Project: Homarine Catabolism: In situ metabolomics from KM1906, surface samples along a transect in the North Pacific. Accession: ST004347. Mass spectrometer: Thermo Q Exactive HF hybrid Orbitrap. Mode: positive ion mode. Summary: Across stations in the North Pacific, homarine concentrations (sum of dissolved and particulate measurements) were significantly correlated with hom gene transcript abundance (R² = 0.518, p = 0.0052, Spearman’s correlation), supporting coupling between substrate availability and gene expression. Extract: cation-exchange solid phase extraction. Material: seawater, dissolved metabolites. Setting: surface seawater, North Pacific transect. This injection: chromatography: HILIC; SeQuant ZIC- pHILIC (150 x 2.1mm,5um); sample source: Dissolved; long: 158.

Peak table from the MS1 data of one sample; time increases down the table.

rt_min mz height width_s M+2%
6.45 227.201 2.1e4 50 -
6.45 122.060 2.0e4 53 -
6.45 141.983 2.0e4 49 -
6.45 206.056 1.9e4 47 -
6.45 343.154 1.7e4 6 -
6.45 158.096 1.6e4 19 -
6.46 315.301 4.3e4 65 -
6.46 113.071 2.5e4 13 -
6.46 141.037 2.4e4 38 -
6.46 98.060 2.3e4 41 -
6.46 75.094 2.1e4 56 -
6.46 183.149 2.0e4 37 -
6.46 330.264 2.0e4 42 -
6.46 246.243 2.0e4 6 -
6.46 178.061 1.9e4 44 -
6.48 222.149 2.0e4 14 -
6.48 157.170 1.7e4 23 -
6.48 139.112 1.6e4 7 -
6.49 135.067 1.8e4 12 -
6.49 284.295 1.7e4 12 -
6.49 101.079 1.7e4 24 -
6.51 428.275 1.6e4 11 -
6.52 155.081 3.4e4 34 -
6.52 141.034 3.3e4 25 -
6.54 273.253 2.1e4 17 -
6.54 155.045 1.9e4 23 -
6.54 84.045 1.8e4 15 -
6.57 202.061 2.3e4 56 -
6.57 226.211 2.1e4 37 -
6.59 182.104 6.4e4 32 -
6.59 193.134 2.6e4 68 -
6.59 202.107 2.2e4 25 -
6.59 100.040 1.8e4 26 -
6.59 249.185 1.7e4 21 -
6.59 240.232 1.6e4 24 -
6.62 269.057 6.0e4 28 -
6.62 343.295 5.4e4 113 -
6.62 154.086 2.5e4 44 -
6.62 101.060 2.5e4 38 -
6.62 125.096 1.9e4 13 -
6.62 140.037 1.8e4 9 -
6.62 225.134 1.7e4 18 -
6.62 143.081 1.6e4 12 -
6.62 122.071 1.6e4 19 -
6.62 136.112 1.6e4 13 -
6.63 183.169 1.9e4 65 -
6.65 126.055 5.1e4 6 -
6.65 121.040 4.5e4 22 -
6.65 205.061 3.1e4 42 -
6.65 492.048 1.6e4 20 -
6.66 226.053 3.9e4 41 -
6.66 100.059 3.6e4 20 -
6.66 354.099 3.4e4 15 -
6.66 248.163 2.7e4 57 -
6.66 200.968 2.2e4 29 -
6.66 478.865 2.0e4 11 -
6.66 180.982 1.6e4 31 -
6.68 154.050 1.1e5 60 -
6.68 179.045 3.7e4 32 -
6.68 123.117 2.0e4 37 -
6.68 194.997 1.8e4 11 -
6.68 211.096 1.7e4 9 -
6.70 242.045 3.9e4 37 -
6.70 215.045 3.3e4 42 -
6.70 285.973 3.0e4 20 -
6.70 98.090 2.9e4 21 -
6.70 227.280 2.1e4 10 -
6.70 198.113 2.0e4 6 -
6.70 318.028 2.0e4 10 -
6.71 141.113 1.0e5 83 -
6.71 77.082 2.1e4 7 -
6.71 199.127 2.1e4 12 -
6.71 318.300 1.8e4 8 -
6.71 162.076 1.6e4 7 -
6.73 326.056 7.9e4 30 -
6.73 260.151 4.5e4 52 -
6.73 133.134 4.3e4 57 -
6.73 468.972 3.3e4 18 -
6.73 190.964 2.7e4 20 -
6.73 446.990 2.4e4 14 -
6.73 228.098 2.4e4 21 -
6.73 126.066 2.4e4 30 -
6.73 438.379 2.0e4 26 -
6.73 133.097 2.0e4 12 -
6.73 151.112 1.9e4 17 -
6.73 552.871 1.8e4 11 -
6.73 243.207 1.8e4 28 -
6.74 191.164 2.7e4 63 -
6.74 126.091 1.9e4 62 -
6.74 143.107 1.7e4 42 -
6.74 114.066 1.7e4 24 -
6.74 230.175 1.7e4 22 -
6.74 189.148 1.6e4 4 -
6.76 141.113 1.0e5 6 -
6.76 162.112 5.4e4 32 -
6.76 198.055 2.5e4 53 -
6.76 129.102 2.4e4 60 -
6.76 208.170 2.2e4 18 -
6.76 469.938 2.1e4 9 -
6.76 104.107 2.1e4 24 -
6.76 278.211 2.1e4 11 -
6.76 199.054 2.0e4 50 -
6.76 117.066 2.0e4 33 -
6.76 601.898 1.8e4 11 -
6.77 126.074 2.2e4 51 -
6.77 226.211 2.1e4 9 -
6.77 475.297 2.1e4 62 -
6.77 113.060 2.0e4 9 -
6.77 232.061 1.6e4 8 -
6.79 112.087 3.0e4 46 -
6.79 212.139 2.8e4 21 -
6.79 251.223 2.3e4 31 -
6.79 128.107 1.9e4 8 -
6.79 95.069 1.9e4 8 -
6.79 127.075 1.8e4 56 -
6.79 382.130 1.7e4 6 -
6.79 136.062 1.7e4 6 -
6.79 416.373 1.6e4 5 -
6.80 457.069 4.1e4 30 -
6.80 186.066 3.7e4 33 -
6.80 95.019 1.8e4 58 -
6.82 223.084 4.3e4 27 -
6.82 188.966 2.3e4 26 -
6.82 101.116 2.2e4 6 -
6.82 340.348 1.8e4 36 -
6.82 131.162 1.7e4 10 -
6.83 180.065 2.8e4 29 -
6.83 343.154 2.1e4 16 -
6.85 145.105 9.6e4 26 -
6.85 98.091 2.9e4 14 -
6.85 153.066 2.4e4 25 -
6.85 208.181 2.1e4 39 -
6.85 200.968 1.9e4 16 -
6.85 229.061 1.8e4 16 -
6.85 204.123 1.7e4 14 -
6.85 136.112 1.6e4 7 -
6.86 175.108 7.9e4 26 -
6.86 232.038 6.4e4 22 -
6.86 144.066 4.8e4 31 -
6.86 117.102 4.2e4 28 -
6.86 219.040 3.9e4 29 -
6.86 195.076 2.3e4 8 -
6.88 125.107 4.9e4 57 -
6.88 195.088 3.4e4 55 -
6.88 165.139 2.8e4 10 -
6.88 230.056 2.7e4 42 -
6.88 209.013 2.2e4 65 -
6.88 167.005 1.7e4 9 -
6.88 162.984 1.7e4 9 -
6.89 130.050 5.8e4 28 -
6.89 142.080 4.9e4 6 -
6.89 214.984 2.5e4 37 -
6.89 174.112 2.4e4 31 -
6.89 75.904 2.2e4 16 -
6.89 155.118 2.1e4 71 -
6.89 239.095 1.8e4 14 -
6.91 156.991 2.7e4 67 -
6.91 140.959 2.4e4 16 -
6.91 196.080 2.0e4 8 -
6.91 164.971 1.6e4 9 -
6.93 118.052 9.1e4 9 -
6.93 384.109 5.2e4 28 -
6.93 204.066 4.4e4 28 -
6.93 77.082 3.0e4 7 -
6.93 84.058 2.7e4 16 -
6.93 231.134 2.6e4 5 -
6.93 262.144 2.5e4 65 -
6.93 153.091 2.0e4 58 -
6.93 122.071 1.9e4 16 -
6.93 128.071 1.9e4 33 -
6.93 180.102 1.7e4 8 -
6.93 185.154 1.7e4 5 -
6.94 141.113 1.1e5 18 -
6.94 77.073 8.3e4 26 -
6.94 469.938 2.1e4 15 -
6.94 170.118 1.7e4 15 -
6.96 78.081 5.1e4 23 -
6.96 198.149 2.2e4 62 -
6.96 123.117 2.1e4 17 -
6.96 117.111 2.0e4 12 -
6.96 168.123 1.6e4 6 -
6.97 536.166 3.0e4 30 -
6.97 73.065 2.5e4 39 -
6.97 180.029 2.4e4 14 -
6.97 113.060 1.7e4 11 -
6.99 278.903 6.6e4 31 -
6.99 258.040 5.0e4 19 -
6.99 391.961 3.7e4 41 -
6.99 155.107 3.4e4 30 -
6.99 357.098 3.0e4 14 -
6.99 219.047 2.8e4 38 -
6.99 136.076 2.4e4 16 -
6.99 288.946 2.3e4 17 -
6.99 153.077 2.2e4 15 -
6.99 82.066 2.2e4 23 -
6.99 141.983 2.0e4 18 -
6.99 175.102 1.9e4 12 -
6.99 244.118 1.8e4 19 -
6.99 160.023 1.7e4 8 -
7.00 62.982 7.8e4 103 -
7.00 200.128 2.6e4 11 -
7.00 239.128 2.5e4 47 -
7.00 183.149 2.0e4 15 -
7.00 179.064 2.0e4 8 -
7.00 233.055 1.7e4 15 -
7.02 149.117 2.3e4 11 -
7.02 145.097 2.2e4 10 -
7.02 194.997 1.9e4 9 -
7.02 322.910 1.7e4 7 -
7.03 178.986 4.0e4 16 -
7.03 216.123 2.8e4 8 -
7.03 552.871 2.7e4 19 -
7.03 99.038 2.6e4 16 -
7.03 425.266 2.1e4 9 -
7.03 226.211 1.9e4 10 -
7.05 190.069 3.8e4 15 -
7.05 169.122 2.6e4 7 -
7.06 399.145 3.0e4 30 -
7.06 176.066 2.3e4 6 -
7.06 104.107 2.1e4 8 -
7.06 112.112 2.1e4 17 -
7.06 208.181 1.8e4 6 -
7.06 142.004 1.7e4 17 -
7.06 80.948 1.7e4 4 -
7.08 204.044 4.1e4 24 -
7.08 107.967 3.1e4 23 -
7.08 99.025 2.8e4 15 -
7.08 142.086 1.9e4 14 -
7.09 478.865 4.1e4 20 -
7.09 176.092 2.2e4 8 -
7.11 400.887 7.5e4 25 -
7.11 178.050 3.3e4 21 -
7.11 187.126 3.3e4 21 -
7.11 159.030 2.3e4 16 -
7.11 399.891 2.1e4 15 -
7.11 198.128 1.8e4 6 -
7.12 168.065 3.1e4 26 -
7.12 177.066 2.8e4 26 -
7.12 120.056 2.0e4 6 -
7.14 112.040 1.1e5 26 -
7.14 105.045 4.7e4 37 -
7.14 144.077 2.0e4 20 -
7.15 87.056 5.7e4 9 -
7.15 139.988 5.4e4 10 -
7.15 191.111 5.1e4 37 -
7.15 160.097 5.0e4 23 -
7.15 356.880 3.9e4 11 -
7.15 101.071 3.9e4 9 -
7.15 93.045 3.0e4 75 -
7.15 136.994 2.9e4 6 -
7.15 208.935 2.7e4 19 -
7.15 300.884 2.7e4 6 -
7.15 164.045 2.4e4 7 -
7.17 382.877 3.1e4 5 -
7.17 98.091 2.4e4 9 -
7.18 290.269 6.2e4 104 -
7.18 193.002 5.1e4 7 -
7.18 474.894 5.0e4 15 -
7.18 148.097 4.6e4 13 -
7.18 355.368 3.4e4 12 -
7.20 213.123 5.6e4 17 -
7.20 235.080 4.7e4 29 -
7.20 147.080 3.3e4 9 -
7.21 396.916 5.7e4 21 -
7.21 142.123 5.0e4 6 -
7.23 111.056 7.6e4 5 -
7.23 151.050 6.2e4 10 -
7.23 115.948 3.5e4 9 -
7.26 97.040 8.3e4 8 -
7.26 210.058 6.7e4 9 -
7.27 228.196 8.9e4 104 -
7.27 123.103 8.6e4 6 -
7.27 100.937 7.0e4 9 -
7.29 136.051 1.1e5 11 -
7.29 294.076 5.3e4 26 -
7.35 146.980 1.1e5 8 -
7.38 143.154 9.9e4 25 -
7.41 278.903 1.1e5 6 -
7.41 60.045 8.2e4 7 -
7.46 210.196 1.1e5 20 -
7.52 184.181 9.6e4 95 -
7.59 159.149 6.3e4 86 -
7.61 121.094 9.9e4 7 -
7.61 292.014 9.4e4 265 -
7.61 261.121 9.3e4 30 -
7.61 340.268 4.9e4 15 -
7.62 128.071 1.1e5 21 -
7.64 109.040 1.1e5 18 -
7.64 297.049 9.5e4 68 -
7.64 138.136 7.8e4 21 -
7.64 230.140 5.8e4 38 -
7.64 100.051 5.0e4 14 -
7.65 141.038 1.1e5 14 -
7.65 141.139 6.7e4 61 -
7.65 424.263 5.6e4 10 -
7.67 118.123 7.9e4 4 -
7.67 240.142 5.9e4 34 -
7.67 103.087 5.7e4 10 -
7.67 123.056 5.2e4 12 -
7.67 227.270 5.0e4 7 -
7.67 313.996 4.8e4 82 -
7.68 102.092 9.7e4 139 -
7.68 217.061 6.2e4 23 -
7.68 492.324 4.0e4 43 -
7.68 89.080 4.0e4 25 -
7.68 157.097 3.7e4 16 -
7.68 179.045 3.5e4 9 -
7.70 241.059 5.5e4 49 -
7.70 171.138 4.1e4 7 -
7.72 166.097 7.3e4 103 -
7.72 158.165 5.7e4 144 -
7.72 107.967 3.6e4 23 -
7.72 66.034 3.2e4 11 -
7.73 98.097 1.0e5 70 -
7.73 93.041 4.6e4 92 -
7.73 141.034 3.9e4 16 -
7.73 107.071 3.8e4 7 -
7.73 369.135 2.7e4 23 -
7.75 124.039 3.0e4 19 -
7.75 84.056 2.4e4 7 -
7.75 286.117 2.2e4 9 -
7.75 199.054 2.2e4 8 -
7.76 112.076 6.3e4 85 -
7.76 193.002 3.8e4 29 -
7.76 196.028 2.6e4 11 -
7.76 114.055 2.5e4 13 -
7.76 142.061 2.2e4 5 -
7.76 156.991 2.2e4 27 -
7.76 99.092 2.1e4 33 -
7.76 140.143 2.0e4 44 -
7.76 208.181 1.9e4 10 -
7.76 92.131 1.9e4 17 -
7.76 98.091 1.9e4 35 -
7.76 475.893 1.8e4 24 -
7.78 125.082 2.7e4 9 -
7.78 200.968 2.6e4 15 -
7.78 295.058 2.3e4 13 -
7.78 445.165 2.2e4 24 -
7.78 269.088 2.0e4 15 -
7.78 126.054 1.9e4 9 -
7.78 117.102 1.9e4 7 -
7.79 208.127 3.8e4 90 -
7.79 186.027 2.9e4 11 -
7.79 116.127 2.6e4 43 -
7.79 187.126 2.6e4 38 -
7.79 175.058 2.1e4 9 -
7.79 165.139 2.0e4 12 -
7.79 136.062 1.8e4 28 -
7.81 336.326 4.5e4 67 -
7.81 420.332 2.7e4 78 -
7.81 214.984 2.6e4 12 -
7.81 315.301 2.5e4 34 -
7.81 185.154 2.0e4 26 -
7.81 109.065 1.9e4 8 -
7.82 335.978 4.0e4 16 -
7.82 152.071 3.9e4 19 -
7.82 256.059 3.2e4 8 -
7.82 399.891 3.0e4 19 -
7.82 137.130 2.3e4 10 -
7.82 183.149 2.0e4 8 -
7.82 139.112 1.9e4 25 -
7.82 132.066 1.7e4 8 -
7.82 243.055 1.6e4 12 -
7.84 162.984 2.0e4 33 -
7.84 180.065 2.0e4 16 -
7.84 152.128 1.9e4 8 -
7.84 332.186 1.7e4 12 -
7.86 241.155 7.9e4 128 -
7.86 184.170 4.0e4 128 -
7.86 285.200 2.5e4 31 -
7.86 178.107 1.8e4 8 -
7.87 291.070 3.0e4 15 -
7.87 230.098 2.8e4 12 -
7.87 198.113 1.8e4 8 -
7.87 278.211 1.7e4 11 -
7.89 141.066 6.8e4 6 -
7.89 233.056 3.5e4 29 -
7.89 110.060 2.8e4 52 -
7.89 119.086 1.7e4 10 -
7.90 230.056 3.2e4 28 -
7.90 86.035 2.4e4 17 -
7.90 115.076 1.8e4 14 -
7.90 80.948 1.7e4 17 -
7.90 352.909 1.6e4 14 -
7.92 168.946 2.6e4 7 -
7.92 390.964 2.0e4 24 -
7.92 113.035 2.0e4 18 -
7.92 206.056 2.0e4 17 -
7.92 112.112 1.6e4 12 -
7.93 160.097 4.3e4 25 -
7.93 156.150 2.8e4 63 -
7.93 140.082 1.7e4 14 -
7.93 378.862 1.7e4 10 -
7.93 226.211 1.7e4 15 -
7.95 183.096 4.3e4 20 -
7.95 144.065 4.2e4 22 -
7.95 89.060 2.2e4 11 -
7.97 140.059 5.8e4 17 -
7.97 204.123 2.0e4 7 -
7.97 157.061 1.7e4 6 -
